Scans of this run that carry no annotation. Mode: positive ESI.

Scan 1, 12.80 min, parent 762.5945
[236.1488 -> 74; 482.3807 -> 34; 500.3912 -> 100; 501.3958 -> 40; 502.4099 -> 94; 528.4414 -> 20; 650.4458 -> 18; 758.5520 -> 21; 760.6098 -> 25; 762.5867 -> 59]

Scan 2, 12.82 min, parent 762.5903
[144.0986 -> 23; 236.1502 -> 40; 237.1507 -> 20; 482.3829 -> 24; 500.3943 -> 68; 501.3983 -> 56; 502.4121 -> 100; 503.4131 -> 41; 650.4692 -> 21; 762.5912 -> 78]

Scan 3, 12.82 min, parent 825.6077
[288.1591 -> 69; 306.1703 -> 59; 334.1665 -> 100; 374.1628 -> 38; 546.3063 -> 40; 656.4170 -> 41; 718.4493 -> 40; 768.5402 -> 64; 770.5538 -> 99; 825.6020 -> 64]

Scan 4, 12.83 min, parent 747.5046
[205.0863 -> 17; 251.0928 -> 62; 575.3559 -> 14; 687.4802 -> 14; 709.3802 -> 51; 710.3833 -> 13; 711.3797 -> 15; 744.5361 -> 16; 745.5440 -> 9; 747.5014 -> 100]

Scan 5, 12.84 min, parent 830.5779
[295.1162 -> 9; 306.1699 -> 5; 334.1625 -> 10; 335.1673 -> 4; 352.1758 -> 6; 658.4260 -> 6; 770.5500 -> 12; 771.5553 -> 9; 828.5594 -> 16; 830.5751 -> 100]

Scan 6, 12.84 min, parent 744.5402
[205.0871 -> 36; 233.0803 -> 16; 251.0916 -> 100; 252.0944 -> 16; 269.1019 -> 22; 575.3522 -> 27; 635.3746 -> 19; 687.4794 -> 29; 742.5198 -> 46; 744.5345 -> 51]

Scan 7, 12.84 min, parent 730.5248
[279.0850 -> 13; 294.1317 -> 24; 391.2849 -> 29; 477.3148 -> 29; 478.3244 -> 13; 726.6277 -> 16; 727.6372 -> 11; 728.0062 -> 12; 728.6122 -> 16; 730.5238 -> 100]

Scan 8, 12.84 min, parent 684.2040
[149.0434 -> 27; 285.0102 -> 22; 299.0629 -> 34; 341.0201 -> 23; 355.0692 -> 26; 359.0294 -> 37; 429.0908 -> 80; 430.0867 -> 40; 681.5942 -> 23; 684.2010 -> 100]

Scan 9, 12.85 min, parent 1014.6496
[321.1333 -> 7; 352.1845 -> 7; 370.2058 -> 10; 375.1954 -> 7; 416.2052 -> 13; 434.2253 -> 16; 954.6245 -> 14; 1012.3224 -> 7; 1012.6932 -> 11; 1014.6497 -> 100]

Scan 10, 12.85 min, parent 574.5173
[180.1004 -> 6; 195.1236 -> 6; 571.4198 -> 5; 572.4307 -> 12; 574.5156 -> 100]

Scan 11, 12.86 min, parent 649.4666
[195.0649 -> 7; 213.0765 -> 38; 423.1963 -> 9; 477.3179 -> 17; 535.3247 -> 19; 536.3278 -> 7; 537.3387 -> 17; 589.4456 -> 15; 647.4482 -> 62; 649.4645 -> 100]

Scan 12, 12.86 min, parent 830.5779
[277.1056 -> 8; 288.1595 -> 9; 295.1183 -> 7; 299.0624 -> 4; 334.1649 -> 14; 355.0673 -> 8; 718.4513 -> 5; 770.5546 -> 11; 828.5575 -> 16; 830.5728 -> 100]

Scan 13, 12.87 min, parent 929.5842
[549.2500 -> 21; 591.2560 -> 16; 608.2609 -> 24; 609.2711 -> 48; 610.2705 -> 18; 651.2825 -> 30; 652.2795 -> 17; 653.2896 -> 12; 887.5688 -> 21; 929.5825 -> 100]

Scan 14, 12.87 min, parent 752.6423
[251.0916 -> 25; 252.0932 -> 20; 709.3820 -> 100; 710.3847 -> 43; 711.3773 -> 73; 712.3784 -> 25; 748.5062 -> 93; 749.5112 -> 88; 750.5106 -> 21; 752.6390 -> 36]

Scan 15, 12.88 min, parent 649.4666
[195.0647 -> 5; 213.0759 -> 16; 214.0780 -> 4; 423.1995 -> 6; 477.3224 -> 6; 535.3223 -> 10; 538.3461 -> 4; 589.4457 -> 11; 647.4500 -> 52; 649.4651 -> 100]

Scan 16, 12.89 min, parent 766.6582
[236.1493 -> 31; 482.3822 -> 10; 484.4006 -> 10; 500.3963 -> 25; 501.4019 -> 9; 502.4106 -> 27; 763.4749 -> 9; 763.5873 -> 10; 764.6195 -> 11; 766.6566 -> 100]

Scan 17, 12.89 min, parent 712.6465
[144.1017 -> 8; 236.1513 -> 8; 460.3987 -> 8; 472.3661 -> 11; 474.4146 -> 51; 475.4174 -> 8; 488.4277 -> 19; 502.4438 -> 17; 710.5912 -> 19; 712.6439 -> 100]

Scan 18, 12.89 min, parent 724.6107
[233.0836 -> 26; 236.1512 -> 27; 251.0930 -> 80; 269.1032 -> 91; 290.1356 -> 18; 381.2292 -> 47; 470.3800 -> 18; 472.3630 -> 17; 488.3907 -> 35; 724.6112 -> 100]

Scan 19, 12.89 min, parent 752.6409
[251.0920 -> 26; 252.0958 -> 17; 269.1032 -> 17; 709.3818 -> 32; 710.3829 -> 25; 711.3778 -> 26; 748.5069 -> 100; 749.5112 -> 59; 750.5138 -> 19; 752.6409 -> 21]

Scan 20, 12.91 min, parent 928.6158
[344.1863 -> 11; 372.1787 -> 10; 390.1960 -> 12; 591.2612 -> 7; 608.2659 -> 14; 609.2712 -> 21; 610.2744 -> 8; 651.2860 -> 11; 868.5930 -> 7; 928.6152 -> 100]

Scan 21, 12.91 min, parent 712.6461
[236.1502 -> 7; 456.3735 -> 5; 460.3983 -> 11; 474.4139 -> 38; 475.4213 -> 11; 488.4312 -> 15; 502.4465 -> 11; 710.5930 -> 11; 710.6752 -> 5; 712.6451 -> 100]

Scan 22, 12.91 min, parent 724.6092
[236.1508 -> 29; 244.1337 -> 21; 251.0902 -> 32; 269.1034 -> 61; 270.1058 -> 20; 472.3614 -> 23; 474.3809 -> 20; 474.4148 -> 19; 488.3949 -> 38; 724.6084 -> 100]

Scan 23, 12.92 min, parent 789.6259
[500.4043 -> 10; 502.4060 -> 17; 516.3938 -> 30; 528.4329 -> 14; 614.3385 -> 12; 786.4868 -> 16; 787.3934 -> 15; 787.5250 -> 18; 787.5923 -> 13; 789.6198 -> 100]

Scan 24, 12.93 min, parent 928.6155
[344.1863 -> 13; 390.1906 -> 14; 549.2498 -> 10; 608.2593 -> 12; 609.2679 -> 27; 610.2721 -> 9; 651.2833 -> 16; 868.5920 -> 10; 887.5662 -> 10; 928.6125 -> 100]

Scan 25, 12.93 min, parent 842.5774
[122.0967 -> 13; 300.1610 -> 14; 318.1721 -> 19; 346.1665 -> 31; 364.1736 -> 13; 670.4310 -> 8; 782.5537 -> 10; 783.5604 -> 10; 839.6120 -> 8; 842.5765 -> 100]

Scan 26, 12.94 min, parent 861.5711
[146.1172 -> 36; 503.2426 -> 42; 801.5546 -> 35; 858.2039 -> 17; 858.5532 -> 20; 858.5949 -> 22; 859.1976 -> 18; 859.5390 -> 35; 859.5914 -> 16; 861.5659 -> 100]

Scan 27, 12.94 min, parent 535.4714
[254.2545 -> 7; 281.2921 -> 6; 282.2773 -> 9; 444.3651 -> 6; 533.3235 -> 5; 535.4689 -> 100]

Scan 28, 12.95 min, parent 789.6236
[224.1680 -> 5; 297.1102 -> 5; 384.3382 -> 5; 418.7144 -> 5; 514.4183 -> 5; 536.4831 -> 6; 701.5572 -> 6; 785.6479 -> 9; 786.4750 -> 6; 789.6234 -> 100]

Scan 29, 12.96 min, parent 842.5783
[300.1584 -> 11; 318.1711 -> 10; 328.1554 -> 6; 346.1666 -> 22; 347.1692 -> 7; 364.1750 -> 8; 670.4244 -> 7; 782.5515 -> 11; 783.5577 -> 7; 842.5764 -> 100]

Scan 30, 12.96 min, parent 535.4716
[143.0822 -> 5; 169.0994 -> 8; 202.1670 -> 5; 237.1670 -> 6; 255.2162 -> 6; 282.2769 -> 13; 533.3474 -> 6; 533.3981 -> 7; 533.4737 -> 4; 535.4694 -> 100]

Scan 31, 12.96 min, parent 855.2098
[285.0127 -> 19; 355.0649 -> 16; 357.0703 -> 13; 371.1014 -> 29; 372.1017 -> 12; 446.1241 -> 11; 448.1171 -> 11; 503.2478 -> 18; 853.6456 -> 32; 855.2057 -> 100]

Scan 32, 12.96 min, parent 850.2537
[285.0072 -> 66; 355.0708 -> 100; 359.0281 -> 36; 371.1013 -> 65; 372.1034 -> 39; 445.1234 -> 30; 446.1248 -> 44; 847.5551 -> 65; 848.5583 -> 59; 850.2590 -> 30]

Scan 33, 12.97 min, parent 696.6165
[236.1508 -> 17; 458.3806 -> 43; 459.3933 -> 14; 460.3538 -> 16; 460.3968 -> 23; 461.3700 -> 13; 461.4044 -> 10; 694.5532 -> 16; 694.6136 -> 13; 696.6160 -> 100]

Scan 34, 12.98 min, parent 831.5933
[249.1097 -> 15; 277.1068 -> 47; 295.1164 -> 34; 299.0599 -> 15; 355.0683 -> 22; 356.0689 -> 12; 719.4623 -> 15; 828.5579 -> 13; 829.5640 -> 60; 831.5857 -> 100]

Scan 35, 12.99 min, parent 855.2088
[217.1033 -> 14; 351.1044 -> 16; 355.0692 -> 30; 356.0686 -> 15; 357.0699 -> 16; 358.0639 -> 14; 371.0969 -> 18; 372.0998 -> 15; 853.6426 -> 26; 855.1996 -> 100]

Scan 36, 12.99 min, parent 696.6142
[144.1059 -> 13; 236.1497 -> 12; 458.3815 -> 58; 460.3581 -> 14; 460.3965 -> 17; 461.3955 -> 13; 474.3784 -> 14; 693.4651 -> 16; 693.5521 -> 15; 696.6109 -> 100]

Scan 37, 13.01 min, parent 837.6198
[282.1462 -> 24; 300.1584 -> 39; 318.1698 -> 37; 328.1509 -> 29; 346.1637 -> 100; 347.1652 -> 25; 364.1724 -> 31; 670.4236 -> 21; 782.5491 -> 50; 783.5626 -> 23]

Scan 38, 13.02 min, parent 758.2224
[122.0950 -> 83; 239.0921 -> 22; 299.0598 -> 35; 320.1504 -> 39; 584.3803 -> 28; 696.5076 -> 25; 754.6451 -> 41; 755.6497 -> 25; 756.5310 -> 100; 758.2210 -> 55]

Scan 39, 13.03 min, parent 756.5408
[122.0960 -> 12; 274.1428 -> 10; 302.1387 -> 9; 320.1502 -> 20; 584.3909 -> 12; 696.5201 -> 14; 697.5154 -> 10; 753.6380 -> 13; 754.6343 -> 12; 756.5375 -> 100]

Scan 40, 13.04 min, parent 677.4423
[97.0984 -> 7; 115.0919 -> 6; 256.2689 -> 7; 262.1025 -> 10; 284.1341 -> 7; 320.1477 -> 12; 415.3514 -> 7; 674.6067 -> 8; 675.4714 -> 14; 677.4375 -> 100]

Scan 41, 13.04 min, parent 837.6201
[300.1593 -> 46; 318.1681 -> 45; 346.1668 -> 100; 347.1680 -> 32; 364.1762 -> 36; 610.4151 -> 29; 782.5549 -> 47; 834.5610 -> 25; 835.5517 -> 25; 837.6196 -> 34]

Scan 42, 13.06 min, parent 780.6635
[146.1172 -> 100; 147.1216 -> 17; 236.1503 -> 27; 500.3917 -> 12; 502.4101 -> 14; 514.4048 -> 30; 516.3944 -> 20; 777.5762 -> 10; 778.6464 -> 20; 780.6611 -> 67]

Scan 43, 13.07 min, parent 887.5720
[531.2401 -> 28; 549.2498 -> 24; 550.2548 -> 11; 559.2347 -> 14; 591.2620 -> 100; 592.2643 -> 46; 608.2639 -> 18; 609.2709 -> 75; 610.2750 -> 27; 887.5693 -> 66]

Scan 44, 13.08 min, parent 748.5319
[228.0902 -> 17; 233.0803 -> 12; 251.0922 -> 14; 302.1363 -> 13; 320.1494 -> 38; 450.2823 -> 16; 674.5319 -> 13; 688.5081 -> 25; 689.5142 -> 12; 748.5310 -> 100]

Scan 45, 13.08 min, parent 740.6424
[236.1530 -> 20; 474.3818 -> 30; 488.3957 -> 20; 489.3933 -> 14; 502.4159 -> 27; 575.4273 -> 30; 682.4991 -> 20; 737.6774 -> 15; 738.6584 -> 31; 740.6405 -> 100]

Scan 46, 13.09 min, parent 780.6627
[146.1173 -> 65; 236.1504 -> 21; 252.1448 -> 19; 496.4037 -> 15; 498.3790 -> 16; 514.4092 -> 45; 515.4153 -> 24; 516.3920 -> 22; 778.6552 -> 31; 780.6688 -> 100]

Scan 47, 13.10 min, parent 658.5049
[179.0714 -> 12; 207.0664 -> 34; 225.0759 -> 64; 377.1941 -> 18; 489.3186 -> 22; 546.3750 -> 21; 549.3378 -> 29; 601.4398 -> 17; 656.4877 -> 13; 658.5012 -> 100]

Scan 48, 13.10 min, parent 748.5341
[251.0921 -> 17; 256.1344 -> 15; 320.1515 -> 38; 442.2742 -> 20; 450.2868 -> 20; 562.4127 -> 18; 576.3802 -> 18; 688.5088 -> 21; 709.3846 -> 14; 748.5295 -> 100]

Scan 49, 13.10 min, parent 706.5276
[236.1506 -> 17; 392.2755 -> 15; 436.2694 -> 18; 438.2828 -> 17; 472.3661 -> 20; 550.4080 -> 16; 594.3996 -> 17; 703.4953 -> 18; 704.4908 -> 15; 706.5261 -> 100]

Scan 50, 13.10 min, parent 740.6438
[236.1468 -> 29; 474.3789 -> 19; 488.3962 -> 10; 502.4178 -> 21; 502.4293 -> 21; 575.4258 -> 54; 576.4301 -> 28; 682.5018 -> 10; 738.6443 -> 37; 740.6370 -> 100]

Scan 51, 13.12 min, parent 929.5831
[323.1109 -> 14; 565.2770 -> 22; 591.2631 -> 14; 608.2642 -> 33; 609.2672 -> 54; 610.2668 -> 11; 651.2778 -> 52; 652.2838 -> 24; 653.3276 -> 18; 929.5770 -> 100]

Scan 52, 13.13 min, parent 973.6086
[591.2617 -> 28; 592.2588 -> 10; 593.2647 -> 14; 608.2595 -> 49; 609.2679 -> 41; 610.2733 -> 19; 651.2819 -> 46; 652.2836 -> 12; 971.6494 -> 11; 973.6087 -> 100]

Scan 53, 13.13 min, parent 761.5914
[236.1478 -> 16; 320.1486 -> 24; 500.3928 -> 15; 502.4139 -> 23; 585.3895 -> 13; 697.5126 -> 12; 757.5391 -> 100; 758.5420 -> 69; 759.5446 -> 25; 761.5843 -> 27]

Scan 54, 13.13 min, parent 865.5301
[146.1160 -> 4; 533.2548 -> 11; 591.2590 -> 100; 592.2618 -> 42; 593.2723 -> 21; 594.2726 -> 4; 861.5602 -> 4; 862.5768 -> 4; 863.5856 -> 9; 865.5259 -> 10]

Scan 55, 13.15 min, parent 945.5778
[607.2552 -> 17; 625.2686 -> 22; 649.2638 -> 94; 650.2692 -> 30; 651.2662 -> 30; 667.2718 -> 42; 927.5681 -> 19; 942.6460 -> 16; 943.6143 -> 16; 945.5732 -> 100]

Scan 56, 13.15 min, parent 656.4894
[207.0662 -> 28; 225.0770 -> 37; 377.1930 -> 21; 432.2333 -> 19; 467.3536 -> 19; 489.3137 -> 17; 546.3749 -> 17; 547.3820 -> 20; 549.3510 -> 38; 656.4861 -> 100]

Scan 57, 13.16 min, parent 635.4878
[149.0887 -> 4; 163.0815 -> 4; 243.0874 -> 4; 311.2961 -> 5; 323.2907 -> 5; 338.1986 -> 6; 353.2299 -> 11; 633.4153 -> 8; 633.5344 -> 5; 635.4863 -> 100]

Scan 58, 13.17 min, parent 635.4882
[225.0780 -> 9; 295.1907 -> 8; 311.1842 -> 5; 353.2310 -> 17; 354.2319 -> 6; 467.3371 -> 6; 593.4390 -> 6; 633.4194 -> 13; 633.4627 -> 11; 635.4871 -> 100]

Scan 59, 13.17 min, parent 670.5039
[177.0893 -> 8; 221.1331 -> 8; 265.1779 -> 7; 334.1303 -> 7; 337.2364 -> 7; 446.2552 -> 16; 460.4002 -> 10; 558.3806 -> 15; 559.3831 -> 11; 670.5068 -> 100]

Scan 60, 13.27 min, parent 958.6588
[303.1164 -> 16; 321.1395 -> 14; 331.1180 -> 13; 349.1304 -> 13; 350.1389 -> 15; 367.1397 -> 15; 406.1868 -> 17; 899.6359 -> 14; 956.6474 -> 45; 958.6586 -> 100]

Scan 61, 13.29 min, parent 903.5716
[520.2469 -> 32; 563.2697 -> 41; 564.2741 -> 19; 622.2816 -> 36; 623.2894 -> 100; 624.2941 -> 56; 625.2972 -> 23; 631.2538 -> 24; 901.5849 -> 53; 903.5753 -> 86]

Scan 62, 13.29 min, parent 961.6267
[285.1085 -> 12; 303.1246 -> 14; 331.1173 -> 11; 349.1281 -> 21; 367.1372 -> 10; 901.5989 -> 12; 957.6565 -> 13; 958.6597 -> 51; 959.6671 -> 34; 961.6218 -> 100]

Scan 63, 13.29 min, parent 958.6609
[321.1453 -> 11; 331.1242 -> 11; 349.1291 -> 41; 406.1869 -> 13; 407.1987 -> 10; 898.6631 -> 19; 901.5981 -> 12; 902.6046 -> 10; 956.6488 -> 43; 958.6619 -> 100]

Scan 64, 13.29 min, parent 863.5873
[229.0906 -> 17; 247.0936 -> 25; 311.1154 -> 52; 312.1161 -> 19; 333.0954 -> 35; 591.2613 -> 79; 592.2632 -> 18; 804.5635 -> 18; 861.5732 -> 93; 863.5817 -> 100]

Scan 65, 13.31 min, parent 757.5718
[175.1218 -> 9; 431.2572 -> 12; 515.3848 -> 27; 645.4459 -> 18; 646.4550 -> 12; 713.3497 -> 8; 753.6480 -> 8; 754.6493 -> 20; 755.6418 -> 16; 757.5711 -> 100]

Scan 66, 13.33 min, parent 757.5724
[236.1496 -> 11; 432.2503 -> 11; 515.3804 -> 10; 516.3871 -> 8; 645.4447 -> 17; 753.6307 -> 7; 754.6419 -> 14; 755.6259 -> 9; 755.6608 -> 10; 757.5735 -> 100]

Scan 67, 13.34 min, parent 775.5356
[265.0669 -> 7; 500.3972 -> 7; 514.4160 -> 8; 552.2758 -> 5; 663.4117 -> 19; 664.4136 -> 9; 665.4272 -> 6; 719.4730 -> 8; 773.6318 -> 9; 775.5362 -> 100]

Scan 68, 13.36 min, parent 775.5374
[236.1474 -> 5; 267.0870 -> 5; 285.1007 -> 5; 514.4050 -> 6; 551.2827 -> 5; 663.4086 -> 16; 664.4075 -> 10; 772.5990 -> 5; 773.5751 -> 5; 775.5326 -> 100]

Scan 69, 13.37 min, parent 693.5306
[135.1240 -> 6; 411.2704 -> 13; 412.2705 -> 10; 458.3833 -> 28; 459.3916 -> 11; 460.4001 -> 15; 690.4733 -> 7; 691.4553 -> 17; 691.5257 -> 7; 693.5270 -> 100]

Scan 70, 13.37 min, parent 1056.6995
[147.1257 -> 8; 299.1013 -> 8; 444.2007 -> 8; 500.2601 -> 8; 502.2626 -> 10; 944.5605 -> 6; 996.6696 -> 8; 997.6782 -> 13; 998.6725 -> 6; 1056.6919 -> 100]

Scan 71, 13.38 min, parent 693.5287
[144.0986 -> 7; 412.2704 -> 6; 458.3834 -> 33; 459.3862 -> 8; 460.4033 -> 11; 461.4069 -> 6; 690.4722 -> 6; 691.4517 -> 13; 691.5554 -> 6; 693.5249 -> 100]

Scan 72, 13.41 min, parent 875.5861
[305.1018 -> 21; 323.1146 -> 28; 533.2523 -> 11; 593.2728 -> 24; 594.2773 -> 17; 597.2679 -> 16; 815.5675 -> 15; 872.6189 -> 46; 873.6205 -> 26; 875.5834 -> 100]

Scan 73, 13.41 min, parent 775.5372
[221.0827 -> 7; 267.0864 -> 13; 285.0963 -> 15; 495.2958 -> 6; 500.3894 -> 8; 514.4045 -> 13; 663.4094 -> 15; 665.4171 -> 8; 718.5209 -> 6; 775.5344 -> 100]

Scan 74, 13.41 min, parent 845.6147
[297.0990 -> 21; 503.2410 -> 25; 504.2578 -> 10; 565.2419 -> 14; 566.2477 -> 19; 733.4863 -> 16; 783.5897 -> 12; 842.6465 -> 27; 843.6102 -> 68; 845.6070 -> 100]

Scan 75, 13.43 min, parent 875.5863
[305.1032 -> 21; 323.1159 -> 45; 533.2574 -> 15; 593.2788 -> 25; 594.2819 -> 18; 597.2729 -> 18; 815.5647 -> 18; 872.6234 -> 49; 873.6274 -> 29; 875.5874 -> 100]

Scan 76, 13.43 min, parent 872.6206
[305.1030 -> 32; 323.1145 -> 38; 533.2568 -> 21; 592.2685 -> 27; 593.2767 -> 52; 594.2784 -> 15; 597.2739 -> 15; 815.5650 -> 19; 870.6055 -> 19; 872.6196 -> 100]

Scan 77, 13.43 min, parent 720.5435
[278.1390 -> 20; 324.1478 -> 16; 390.2678 -> 12; 436.2723 -> 9; 454.2786 -> 9; 458.3872 -> 10; 496.2916 -> 25; 608.4169 -> 22; 609.4225 -> 12; 720.5424 -> 100]

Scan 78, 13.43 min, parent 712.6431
[236.1517 -> 13; 460.4003 -> 8; 474.3820 -> 24; 474.4157 -> 38; 475.3896 -> 11; 475.4212 -> 10; 488.4321 -> 18; 502.4427 -> 10; 710.5914 -> 10; 712.6442 -> 100]

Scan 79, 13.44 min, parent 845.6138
[235.0977 -> 8; 279.0847 -> 14; 565.2502 -> 15; 673.4625 -> 11; 733.4824 -> 10; 783.5919 -> 11; 785.5946 -> 14; 842.6473 -> 8; 843.6111 -> 40; 845.6152 -> 100]

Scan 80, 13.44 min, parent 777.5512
[221.0848 -> 10; 267.0866 -> 11; 268.0906 -> 6; 495.2979 -> 8; 514.4115 -> 15; 605.4030 -> 6; 663.4098 -> 13; 719.4717 -> 7; 775.5344 -> 72; 777.5497 -> 100]

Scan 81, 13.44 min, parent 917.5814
[551.2690 -> 58; 552.2704 -> 72; 553.2772 -> 24; 639.2800 -> 27; 640.2819 -> 18; 641.2908 -> 21; 830.5806 -> 20; 914.5905 -> 41; 915.5920 -> 20; 917.5812 -> 100]

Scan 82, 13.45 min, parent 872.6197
[259.0965 -> 12; 277.1065 -> 13; 305.1017 -> 34; 323.1137 -> 55; 533.2542 -> 19; 592.2684 -> 19; 593.2751 -> 44; 815.5668 -> 23; 870.6054 -> 17; 872.6199 -> 100]

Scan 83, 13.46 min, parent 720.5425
[278.1381 -> 14; 324.1474 -> 16; 436.2681 -> 20; 437.2743 -> 7; 452.3004 -> 9; 496.2914 -> 27; 497.2940 -> 11; 608.4171 -> 25; 609.4180 -> 13; 720.5406 -> 100]

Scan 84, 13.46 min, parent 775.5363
[221.0797 -> 18; 249.0765 -> 11; 265.0715 -> 16; 267.0824 -> 13; 285.0938 -> 7; 500.3904 -> 9; 514.4097 -> 16; 605.4006 -> 9; 663.4070 -> 18; 775.5320 -> 100]

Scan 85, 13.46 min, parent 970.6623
[146.1169 -> 10; 382.1730 -> 11; 383.1850 -> 7; 400.1808 -> 8; 418.1881 -> 13; 608.2652 -> 8; 888.5828 -> 7; 910.6346 -> 19; 911.6483 -> 11; 970.6594 -> 100]

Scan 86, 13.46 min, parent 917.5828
[551.2678 -> 100; 552.2725 -> 63; 635.2902 -> 26; 639.2883 -> 47; 640.2900 -> 22; 641.2872 -> 20; 642.2968 -> 29; 914.5847 -> 20; 915.6321 -> 22; 917.5792 -> 99]

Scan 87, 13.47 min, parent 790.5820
[458.3360 -> 8; 514.4079 -> 10; 516.4006 -> 8; 548.3903 -> 24; 678.4582 -> 9; 786.6199 -> 10; 787.6113 -> 12; 788.5572 -> 9; 788.6280 -> 12; 790.5778 -> 100]

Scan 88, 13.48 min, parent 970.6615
[146.1180 -> 10; 344.1847 -> 7; 372.1786 -> 6; 382.1623 -> 7; 400.1740 -> 8; 418.1858 -> 18; 419.1848 -> 9; 910.6268 -> 12; 911.6412 -> 8; 970.6541 -> 100]

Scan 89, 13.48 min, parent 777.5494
[221.0818 -> 16; 265.0678 -> 28; 285.0954 -> 13; 514.4054 -> 21; 516.3797 -> 12; 664.4052 -> 16; 665.4012 -> 14; 775.5282 -> 75; 775.6976 -> 11; 777.5440 -> 100]

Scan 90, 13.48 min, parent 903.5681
[565.2344 -> 22; 607.2535 -> 41; 623.2512 -> 22; 624.2523 -> 50; 625.2579 -> 71; 626.2654 -> 31; 791.4747 -> 19; 901.5769 -> 35; 901.7476 -> 20; 903.5646 -> 100]

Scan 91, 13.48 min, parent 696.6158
[162.1128 -> 9; 458.3820 -> 44; 459.3864 -> 9; 460.3964 -> 23; 461.4059 -> 9; 488.4202 -> 7; 693.5372 -> 9; 693.5998 -> 14; 694.6098 -> 11; 696.6088 -> 100]

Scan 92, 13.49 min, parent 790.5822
[305.1053 -> 10; 464.2629 -> 9; 500.3941 -> 15; 502.3957 -> 9; 530.4111 -> 8; 548.3950 -> 17; 576.3912 -> 8; 678.4449 -> 12; 788.6343 -> 8; 790.5788 -> 100]

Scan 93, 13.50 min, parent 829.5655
[391.2788 -> 9; 517.2564 -> 4; 533.2516 -> 10; 535.2635 -> 9; 536.2802 -> 4; 550.2562 -> 11; 551.2651 -> 13; 552.2638 -> 7; 553.2916 -> 5; 829.5584 -> 100]

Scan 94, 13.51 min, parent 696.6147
[217.7989 -> 7; 294.3174 -> 7; 432.3729 -> 9; 458.3785 -> 43; 459.3850 -> 21; 460.3994 -> 26; 461.4049 -> 10; 474.4115 -> 9; 693.6151 -> 7; 696.6096 -> 100]

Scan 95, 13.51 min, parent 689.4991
[353.1224 -> 9; 354.1230 -> 8; 465.2413 -> 19; 466.2469 -> 9; 577.3647 -> 40; 578.3685 -> 9; 686.5186 -> 8; 687.5154 -> 35; 687.6483 -> 8; 689.4943 -> 100]

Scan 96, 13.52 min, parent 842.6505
[207.1030 -> 50; 279.0872 -> 100; 297.0967 -> 84; 503.2451 -> 44; 565.2425 -> 65; 673.4623 -> 40; 733.4827 -> 43; 785.5872 -> 49; 840.6298 -> 43; 842.6445 -> 83]

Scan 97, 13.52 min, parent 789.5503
[235.0961 -> 17; 279.0862 -> 15; 376.1714 -> 5; 674.4508 -> 8; 677.4166 -> 20; 678.4410 -> 7; 729.5182 -> 6; 786.5841 -> 13; 787.5836 -> 16; 789.5437 -> 100]

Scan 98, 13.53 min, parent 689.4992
[253.2016 -> 5; 427.2816 -> 5; 465.2413 -> 28; 577.3707 -> 26; 578.3752 -> 13; 579.3817 -> 5; 685.6262 -> 6; 687.5041 -> 16; 687.5794 -> 5; 689.4925 -> 100]

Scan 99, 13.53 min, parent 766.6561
[236.1488 -> 49; 237.1511 -> 12; 480.3306 -> 9; 482.3813 -> 12; 484.3961 -> 14; 500.3933 -> 51; 501.3914 -> 11; 502.4042 -> 21; 764.6335 -> 77; 766.6482 -> 100]

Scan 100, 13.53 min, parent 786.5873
[207.0991 -> 12; 279.0869 -> 39; 297.1003 -> 12; 565.3026 -> 13; 617.3970 -> 12; 674.4531 -> 17; 677.4181 -> 31; 678.4289 -> 14; 784.5663 -> 31; 786.5793 -> 100]

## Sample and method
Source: Cyanobacteria
MS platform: maXis
Preparation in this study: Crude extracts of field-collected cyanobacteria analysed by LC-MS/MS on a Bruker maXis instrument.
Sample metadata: method: maXis LC-MS/MS; material: field-collected marine cyanobacteria crude extract
Dataset: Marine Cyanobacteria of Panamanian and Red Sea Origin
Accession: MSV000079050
